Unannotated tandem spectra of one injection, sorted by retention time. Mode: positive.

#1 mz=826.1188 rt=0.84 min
623.0316	124
622.0283	999
205.0958	75
189.0749	43
188.0707	307

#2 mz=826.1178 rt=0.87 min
623.0319	132
622.0283	999
205.0962	77
188.0706	273

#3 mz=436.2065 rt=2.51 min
323.1256	100
303.1679	38
276.1761	50
275.1743	244
229.0965	33
221.1292	43
204.1358	84
173.0699	35
163.0943	81
162.0915	999
139.0562	32
136.0749	73
134.0601	32
133.0527	39
121.0657	106
120.0794	44
112.1126	162

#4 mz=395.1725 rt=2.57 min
364.0807	91
299.0909	82
295.0640	99
287.1694	86
239.1386	91
237.1036	88
235.1429	120
235.1056	93
234.1123	121
226.1203	86
219.0822	109
215.0786	999
211.1272	95
198.0940	116
191.0794	142
185.1313	121
184.1106	88
171.0984	104
170.0932	144
169.0757	629
168.0775	88
167.0825	243
162.0932	82
159.0782	106
156.0798	404
154.0512	87
138.0788	145
136.0763	426
136.0493	84
129.0994	81
121.0390	148
120.0784	124
119.0497	81
110.0667	130
107.0674	81
93.0469	169

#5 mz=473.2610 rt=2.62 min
368.2151	49
249.1685	30
247.0968	35
240.1802	65
239.1761	173
227.1390	42
225.1237	30
217.1220	31
217.0814	74
212.1833	178
211.1797	999
201.1238	39
200.1391	41
199.1072	30
183.1842	90
159.0950	33
156.0798	47
112.1120	240
99.1010	75
98.0970	442

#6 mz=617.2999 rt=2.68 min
614.2921	267
608.8079	271
560.2411	263
558.0146	437
549.2923	479
540.0020	999
527.0147	281
515.2471	289
475.9995	327
455.9830	261
417.1245	275
393.9696	279
385.2565	257
363.1834	530
355.1185	307
353.2778	325
351.1878	293
326.1660	321
309.1089	323
303.0986	311
302.1135	389
276.1494	257
255.1344	347
240.1142	321
231.0589	343
229.1587	343
213.1228	447
204.0863	341
201.1168	319
189.0843	291
183.0781	333
169.1678	269
159.1259	261
159.0721	640
143.0784	510
115.0837	451

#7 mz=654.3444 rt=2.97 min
417.2190	37
416.2195	146
415.2180	999
397.2060	57
318.1667	65
302.1342	58
285.1251	42
284.1234	475
261.1438	34
256.1326	55
243.1337	143
240.1351	172
212.1393	316
187.0691	30
155.0807	211
141.0663	36
127.0865	34
113.0729	31

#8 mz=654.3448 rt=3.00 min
416.2233	208
415.2185	999
397.2104	61
318.1638	74
302.1357	55
285.1271	54
284.1227	336
261.1411	60
256.1313	64
243.1331	123
240.1333	82
227.0994	33
213.1218	31
212.1386	265
187.0716	83
156.0845	33
155.0818	137
141.0650	30

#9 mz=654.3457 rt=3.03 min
654.3492	43
416.2223	183
415.2184	999
397.2104	99
369.2094	42
318.1671	50
302.1360	61
285.1269	61
284.1237	544
261.1438	66
256.1306	69
243.1340	148
240.1333	126
212.1388	360
197.1280	32
195.1142	38
187.0716	104
155.0808	194
141.0661	33
127.0875	33
113.0720	62

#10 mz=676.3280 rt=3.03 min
676.3254	999
633.2944	20
607.2221	14
604.2187	14
565.2528	14
564.2446	89
563.2437	340
546.2119	34
545.2296	28
541.1782	15
537.2700	14
536.2723	18
523.2804	15
521.2048	33
520.1990	26
517.2377	20
467.6828	14
456.1816	14
437.2036	33
436.1842	13
434.2083	30
408.0483	30
400.1052	15
356.1175	14
353.1665	13
349.1472	16
344.1592	18
331.1148	21
330.1484	18
324.1272	18
292.2227	17
200.1443	14
179.0805	18
147.1161	16
145.0499	13
144.0636	26

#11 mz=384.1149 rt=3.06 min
337.1742	88
330.0837	84
302.1473	81
285.0957	84
273.1446	184
253.0393	73
239.1771	95
232.1181	88
229.0856	73
225.1964	113
225.1010	96
217.1178	84
213.0529	80
211.1793	819
174.0737	91
167.0799	95
155.1166	127
153.9762	89
151.9850	218
146.0606	83
144.0998	72
139.0496	88
135.0831	110
132.0915	73
130.0883	126
127.0876	168
123.0542	165
121.0475	74
120.0794	102
120.0115	127
112.1127	999
110.0940	140
110.0680	95
107.0474	87
98.0955	862
93.0711	99

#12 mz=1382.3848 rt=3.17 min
1382.3812	629
1380.3716	568
1364.3558	77
1363.4110	85
1362.3408	132
1221.3149	136
1220.3199	125
1219.3110	74
1218.3290	111
1202.3208	119
1201.2950	128
1200.3070	257
1041.2590	94
1040.2567	159
1039.2504	438
1038.2577	772
896.2271	112
879.2079	97
878.1931	144
877.2073	450
876.2029	917
858.1906	97
716.1509	141
715.1564	235
714.1486	843
570.1124	70
554.1013	176
553.1034	185
552.0983	614
536.1077	85
410.0542	159
409.0609	311
408.0536	999
390.0432	587
183.0843	117
113.0264	72

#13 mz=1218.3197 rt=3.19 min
1218.3196	498
1201.3054	38
1200.3077	57
1058.2762	33
1057.2722	37
1056.2654	77
1040.2615	40
1039.2590	116
1038.2549	256
878.2115	41
877.2072	137
876.2030	318
732.1605	51
715.1520	65
714.1496	209
570.1072	80
553.1009	81
552.0970	241
410.0556	60
409.0581	202
408.0544	999
390.0438	71
348.0869	45

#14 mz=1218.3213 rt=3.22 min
1218.3149	411
1200.3186	49
1058.2795	49
1057.2717	44
1056.2722	92
1040.2662	49
1039.2620	66
1038.2621	244
878.2185	31
877.2059	146
876.2047	357
733.1611	36
732.1614	55
715.1575	118
714.1505	348
570.1099	82
554.1135	37
553.1005	86
552.0989	333
410.0604	73
409.0596	224
408.0545	999
391.0486	34
390.0432	123
348.0869	41
145.0495	33

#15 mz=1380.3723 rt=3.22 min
1380.3789	566
1364.3748	33
1363.3579	79
1362.3663	90
1220.3307	83
1218.3188	77
1202.3242	39
1201.3140	97
1200.3120	254
1040.2524	96
1039.2617	248
1038.2550	445
1020.2430	38
879.2021	41
878.2128	202
877.2081	424
876.2080	999
858.1949	37
842.1729	30
841.2046	42
840.1898	115
716.1609	62
715.1600	182
714.1533	458
570.1009	50
554.1038	67
553.1024	120
552.0977	532
409.0567	72
408.0559	531
391.0444	63
390.0468	168
145.0501	31

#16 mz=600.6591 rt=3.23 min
597.3106	121
555.1071	98
554.0941	113
553.0961	176
552.0988	999
536.1212	131
500.1899	153
449.1763	102
421.1607	124
408.0526	937
391.0479	118
390.0460	285
380.1976	98
374.0715	351
352.1889	100
348.0869	513
316.1627	103
309.1388	107
280.1701	122
253.1139	96
236.1501	108
230.1126	99
225.1933	97
213.1165	129
207.0764	105
199.1060	133
174.1287	130
147.1103	125
146.0582	151
145.0472	150
129.1038	181
127.0410	288
120.0810	164
116.0714	127
111.0818	111
110.0743	195

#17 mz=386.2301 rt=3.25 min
348.0937	59
274.1474	33
273.1472	153
226.2003	42
225.1973	279
225.1265	33
220.0986	36
205.0965	44
175.1170	38
160.0646	63
141.0712	30
136.0758	31
113.1153	71
112.1126	999
105.0369	35
98.0976	32

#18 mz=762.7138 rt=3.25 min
743.3571	73
716.1533	164
715.1519	248
714.1518	977
698.1752	79
633.2217	75
554.1016	138
553.0976	273
552.0992	999
536.1167	138
535.0927	104
508.1700	88
474.0686	152
473.1933	71
463.1405	89
432.1410	96
409.0685	83
408.0518	487
392.0522	93
391.0433	367
390.0445	749
375.0707	99
374.0697	492
349.1006	84
348.0872	75
342.1465	78
301.1142	80
268.0504	136
189.0859	81
163.0585	216
146.0527	81
145.0537	203
127.0382	323
115.0224	89
97.0339	80
85.0296	87

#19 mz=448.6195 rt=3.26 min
430.2033	116
408.0556	199
374.0680	214
348.0860	358
325.1367	168
324.1338	999
323.1376	153
307.1238	102
306.1204	109
280.1391	111
279.1371	247
269.1461	91
262.1372	113
261.1277	164
259.1016	98
243.1149	90
241.1517	104
235.1056	109
204.1356	125
194.0793	131
193.0987	800
191.0869	105
185.1042	100
184.1330	149
181.0976	152
180.1041	137
179.0947	86
170.0602	93
166.0844	126
159.0928	127
147.0944	86
136.0782	250
130.0483	173
128.1071	107
123.0448	98
120.0822	154

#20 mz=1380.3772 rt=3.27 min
1380.3765	554
1362.3644	51
1201.3210	71
1200.3156	160
1040.2654	57
1039.2637	133
1038.2599	325
878.2095	86
877.2100	269
876.2064	648
858.1924	41
716.1567	116
715.1556	346
714.1524	999
696.1400	33
553.1019	56
552.0990	223
535.0911	42
534.0884	162
408.0547	89
391.0499	47
390.0448	216

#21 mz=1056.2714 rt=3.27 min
1056.2703	529
1039.2706	45
1038.2715	75
897.2283	34
896.2242	78
895.2266	69
894.2222	162
877.2057	94
876.2085	190
734.1836	38
732.1602	36
715.1562	70
714.1538	283
554.1049	40
553.1023	73
552.0991	246
534.0843	41
410.0600	42
409.0594	259
408.0554	999
390.0441	143
348.0906	50

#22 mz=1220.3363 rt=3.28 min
1220.3403	438
1218.3199	190
1200.3162	46
1059.2825	77
1058.2863	111
1057.2812	45
1056.2649	94
1040.2717	102
1039.2668	145
1038.2612	300
896.2143	36
894.2077	49
879.2028	57
878.2085	135
877.2090	358
876.2058	999
858.1926	89
841.1973	72
840.1838	89
732.1625	56
716.1594	74
715.1535	228
714.1506	553
696.1447	54
570.1097	56
554.0957	68
553.0988	82
552.1002	510
535.0915	36
534.0854	50
410.0516	63
409.0596	235
408.0561	785
391.0475	44
390.0453	195
348.0868	38

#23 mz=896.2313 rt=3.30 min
896.2301	442
894.2166	88
735.1819	106
734.1780	295
733.1648	34
732.1625	72
714.1514	44
553.1012	55
552.0986	164
410.0553	63
409.0578	224
408.0552	999
390.0449	84
374.0670	40
348.0891	117

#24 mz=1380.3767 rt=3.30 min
1380.3778	441
1364.3563	34
1363.3702	51
1362.3644	75
1201.3309	87
1200.3038	134
1056.2672	41
1040.2629	67
1039.2604	169
1038.2584	314
896.2469	38
878.2009	139
877.2114	323
877.1499	37
876.2051	647
858.1835	31
716.1582	121
715.1539	312
714.1506	999
696.1522	32
553.1022	79
552.0988	293
535.0932	47
534.0876	170
409.0571	44
408.0565	152
391.0482	32
390.0439	209

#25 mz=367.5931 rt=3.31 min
350.1826	74
349.1754	417
349.0930	152
348.1811	37
348.0891	999
348.0500	32
331.1647	97
329.0676	33
313.1539	45
289.1336	41
237.0305	38
235.1180	32
225.1600	33
221.0326	48
219.0155	53
201.1269	30
183.0845	30
182.9967	30
175.1082	32
175.0910	31
166.0871	96
159.0033	40
158.0942	41
153.0045	33
142.9959	31
140.9861	37
140.0611	73
139.0510	455
133.1005	49
121.0410	197
119.0874	33
114.0746	34
112.0755	103
111.0429	64
110.0688	72
98.9785	52

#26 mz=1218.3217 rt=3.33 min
1218.3214	467
1200.3081	47
1039.2628	87
1038.2583	213
878.2076	89
877.2073	211
876.2047	619
716.1549	124
715.1538	330
714.1511	999
696.1494	34
553.1018	57
552.0966	230
535.0911	54
534.0863	223
408.0561	116
391.0484	71
390.0430	263

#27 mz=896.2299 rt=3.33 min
896.2288	267
894.2131	173
736.1784	43
735.1821	68
734.1740	184
733.1609	58
732.1649	126
714.1531	59
552.0984	148
410.0576	92
409.0575	202
408.0553	999
390.0423	127
374.0638	32
348.0862	54

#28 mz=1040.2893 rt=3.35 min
1040.2882	696
1023.2767	39
1022.2834	100
878.2184	48
862.2307	74
861.2280	233
860.2265	460
714.1477	36
700.1740	65
699.1788	376
698.1741	999
681.1682	36
680.1652	56
554.1276	64
538.1249	49
537.1255	228
536.1197	693
408.0479	43
392.0824	55
390.0403	36

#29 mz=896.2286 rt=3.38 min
896.2271	417
894.2115	111
876.2057	32
735.1791	92
734.1776	277
715.1509	43
714.1510	117
554.0993	35
553.1011	120
552.0975	335
410.0557	58
409.0564	219
408.0537	999
391.0464	51
390.0434	253
374.0660	115
348.0876	151

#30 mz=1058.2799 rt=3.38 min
1058.2806	577
1056.2626	199
878.2061	66
877.2106	158
876.2016	411
716.1518	107
715.1527	370
714.1508	999
696.1393	37
553.0997	90
552.0967	247
535.0904	81
534.0865	257
409.0582	38
408.0550	142
391.0466	74
390.0443	383

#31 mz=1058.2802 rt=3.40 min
1058.2789	512
1056.2620	164
896.2267	48
878.2060	74
877.2070	175
876.2015	378
716.1533	155
715.1503	396
714.1486	999
696.1394	61
570.1011	37
554.0952	40
553.0969	94
552.0987	302
536.0856	39
535.0891	85
534.0845	301
409.0578	48
408.0538	171
392.0444	48
391.0468	94
390.0442	474

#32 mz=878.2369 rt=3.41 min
878.2347	712
876.1989	33
862.2265	31
861.2364	47
860.2222	119
700.1837	73
699.1772	165
698.1718	766
680.1624	91
554.1210	57
538.1276	76
537.1207	268
536.1191	999
409.0573	30
408.0549	48
393.0849	41
392.0774	241
374.0623	55

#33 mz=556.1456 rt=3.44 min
556.1436	383
394.0812	46
393.0800	183
392.0769	999
375.0695	49
374.0663	250
349.0914	110
348.0872	534
287.1986	44

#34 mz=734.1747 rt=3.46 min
734.1793	123
732.1631	86
552.0959	99
410.0540	47
409.0577	258
408.0530	999
391.0493	49
390.0411	219
375.0715	56
374.0650	148
349.0884	82
348.0862	399

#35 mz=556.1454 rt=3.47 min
556.1464	383
393.0798	246
392.0777	999
375.0694	40
374.0660	291
349.0879	93
348.0862	504

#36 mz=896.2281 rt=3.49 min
896.2274	647
716.1535	110
715.1528	339
714.1482	956
696.1381	77
553.0988	126
552.0956	397
536.0887	41
535.0899	131
534.0847	502
474.0663	30
409.0558	83
408.0536	350
392.0450	62
391.0468	217
390.0436	999
374.0655	81
348.0854	60

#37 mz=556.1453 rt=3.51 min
556.1455	389
394.0823	38
393.0802	241
392.0765	999
375.0690	57
374.0658	258
349.0894	133
348.0863	626

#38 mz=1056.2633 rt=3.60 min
1056.2633	653
1038.2478	82
878.2111	42
877.2036	120
876.1989	338
716.1478	135
715.1521	374
714.1488	999
696.1393	72
554.0968	59
553.0986	203
552.0956	746
534.0859	68
408.0536	57
391.0453	52
390.0430	231

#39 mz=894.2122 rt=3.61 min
894.2108	509
877.2030	89
876.2009	176
797.3796	44
735.1762	52
734.1891	55
717.1671	48
716.1531	105
715.1522	286
714.1464	875
696.1328	131
690.3124	48
611.2641	45
571.1228	44
570.1011	63
556.1464	69
554.0948	110
553.0958	234
552.0961	787
524.2966	43
507.2111	42
464.2349	44
455.1986	50
410.0542	140
409.0628	179
408.0547	999
391.0444	117
390.0408	448
374.0677	213
349.0898	85
348.0861	102
284.1247	47
239.1223	48
233.1237	43
217.1187	42
147.1480	46

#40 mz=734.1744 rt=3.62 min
734.1736	346
553.0995	45
552.0951	151
535.0865	57
534.0843	193
409.0562	68
408.0532	293
392.0431	62
391.0460	224
390.0422	999
374.0657	104
348.0862	135

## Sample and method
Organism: Mus musculus
Instrument: impact
Health: healthy
Material: caecum tissue
Method: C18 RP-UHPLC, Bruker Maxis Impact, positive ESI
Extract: methanol-water (1:1)
Study: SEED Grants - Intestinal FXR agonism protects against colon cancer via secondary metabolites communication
